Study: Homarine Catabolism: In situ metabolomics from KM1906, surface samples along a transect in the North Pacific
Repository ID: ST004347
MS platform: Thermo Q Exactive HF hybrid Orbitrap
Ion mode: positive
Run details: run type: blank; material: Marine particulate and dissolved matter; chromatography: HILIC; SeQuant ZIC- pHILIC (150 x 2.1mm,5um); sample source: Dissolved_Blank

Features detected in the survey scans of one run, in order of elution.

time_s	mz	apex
135	204.123	5.5e4
135	312.229	5.2e4
135	256.166	5.2e4
135	265.097	4.8e4
135	256.072	4.6e4
135	211.108	4.6e4
135	193.134	4.4e4
135	136.039	4.1e4
135	228.123	3.9e4
135	347.180	3.8e4
135	109.076	3.8e4
135	321.087	3.7e4
135	113.060	3.7e4
135	244.264	3.7e4
135	292.061	3.6e4
135	192.065	3.5e4
135	84.058	3.5e4
135	324.217	3.4e4
135	130.123	3.4e4
135	178.086	3.3e4
135	388.212	2.8e4
135	139.050	2.7e4
136	217.107	7.9e4
136	315.301	7.7e4
136	280.060	7.5e4
136	195.134	7.5e4
136	293.092	6.6e4
136	167.045	6.5e4
136	129.057	5.3e4
136	111.044	4.9e4
136	164.071	4.5e4
136	205.061	4.1e4
136	253.060	3.8e4
137	328.164	8.2e4
137	166.050	7.1e4
137	138.085	4.8e4
137	276.157	3.4e4
137	132.121	3.2e4
137	148.039	3.0e4
137	136.112	3.0e4
138	62.982	7.9e4
138	66.035	3.1e4
139	139.018	4.0e4
139	147.080	2.6e4
139	105.045	3.6e4
139	250.051	3.3e4
139	218.936	2.6e4
139	213.160	2.6e4
139	101.108	1.9e4
141	286.117	6.0e4
141	91.051	2.9e4
141	168.946	2.6e4
141	88.051	2.5e4
141	97.992	2.4e4
141	200.165	2.3e4
141	552.871	1.7e4
142	192.096	5.4e4
143	315.190	5.5e4
143	329.280	3.7e4
143	154.123	2.4e4
143	493.328	2.0e4
143	83.086	1.9e4
144	144.927	4.2e4
144	164.136	3.6e4
144	445.165	2.2e4
144	382.877	2.2e4
144	401.887	2.1e4
144	149.096	1.5e4
145	358.235	2.1e4
145	184.038	2.0e4
145	234.134	1.8e4
145	709.515	1.8e4
145	140.959	1.7e4
146	111.056	8.1e4
146	288.123	2.7e4
146	148.052	1.9e4
147	174.074	5.9e4
147	124.039	4.4e4
147	360.248	4.2e4
147	212.033	3.1e4
147	75.094	2.8e4
147	227.352	2.6e4
147	208.934	2.5e4
147	121.040	2.5e4
147	226.211	2.3e4
147	88.096	1.8e4
147	86.084	1.8e4
147	213.093	1.6e4
148	178.123	3.1e4
148	243.055	2.9e4
148	318.028	2.5e4
148	150.091	2.0e4
149	72.045	2.9e4
149	360.180	2.2e4
149	123.081	2.0e4
149	60.058	1.9e4
149	63.064	1.8e4
149	160.153	1.5e4
150	151.012	4.2e4
150	176.071	2.3e4
150	68.050	2.0e4
150	183.168	1.7e4
151	146.071	6.0e4
151	398.994	4.4e4
151	130.967	3.6e4
151	278.903	3.6e4
151	384.978	2.4e4
151	117.102	2.2e4
151	399.891	1.9e4
151	111.117	1.9e4
151	193.102	1.6e4
152	163.039	5.8e4
152	177.066	2.2e4
152	84.045	2.2e4
152	141.102	1.9e4
152	137.107	2.9e4
152	237.911	2.6e4
152	251.223	2.4e4
152	179.064	2.3e4
152	127.112	1.7e4
152	148.035	1.7e4
153	125.096	2.8e4
153	103.956	2.8e4
153	263.041	1.8e4
154	145.097	1.9e4
154	169.086	1.6e4
155	105.045	3.6e4
155	214.155	3.2e4
155	67.042	2.9e4
155	339.088	2.2e4
155	340.348	1.7e4
155	265.061	1.6e4
156	400.992	2.1e4
156	126.128	1.8e4
156	106.066	1.8e4
157	191.053	3.8e4
157	84.056	2.5e4
157	357.098	1.8e4
158	96.056	2.5e4
158	250.086	2.0e4
158	358.235	1.8e4
158	246.243	1.7e4
159	135.055	7.5e4
159	111.067	2.6e4
159	388.212	2.2e4
159	251.985	1.5e4
159	288.123	1.5e4
160	124.097	4.1e4
160	158.097	2.6e4
160	475.298	2.3e4
160	202.144	2.2e4
160	148.052	1.9e4
161	357.967	2.3e4
161	425.267	2.1e4
161	128.144	1.7e4
162	234.133	1.7e4
162	117.066	1.6e4
163	233.186	4.1e4
164	177.066	2.1e4
164	382.877	1.7e4
164	297.041	1.6e4
164	213.160	2.4e4
164	186.185	2.2e4
164	180.982	1.8e4
164	129.091	1.7e4
164	197.128	1.5e4
165	155.045	4.7e4
165	150.128	2.5e4
165	401.887	1.6e4
166	273.254	1.8e4
166	184.038	1.8e4
166	264.159	1.8e4
166	78.034	1.8e4
166	384.146	1.7e4
167	137.035	2.8e4
167	391.961	2.6e4
167	183.169	2.3e4
167	140.071	2.1e4
167	284.295	1.9e4
167	168.102	1.6e4
168	139.075	2.7e4
168	150.091	2.5e4
168	343.154	2.0e4
168	165.139	1.7e4
168	384.978	1.6e4
169	209.154	1.5e4
169	231.159	1.5e4
170	131.163	1.5e4
171	474.894	3.5e4
171	84.081	2.0e4
171	71.069	1.8e4
171	340.348	1.5e4
172	69.045	7.8e4
172	152.107	1.6e4
173	126.055	1.9e4
173	160.023	1.7e4
173	265.061	1.6e4
173	249.185	1.5e4
173	136.039	1.5e4
173	214.984	1.5e4
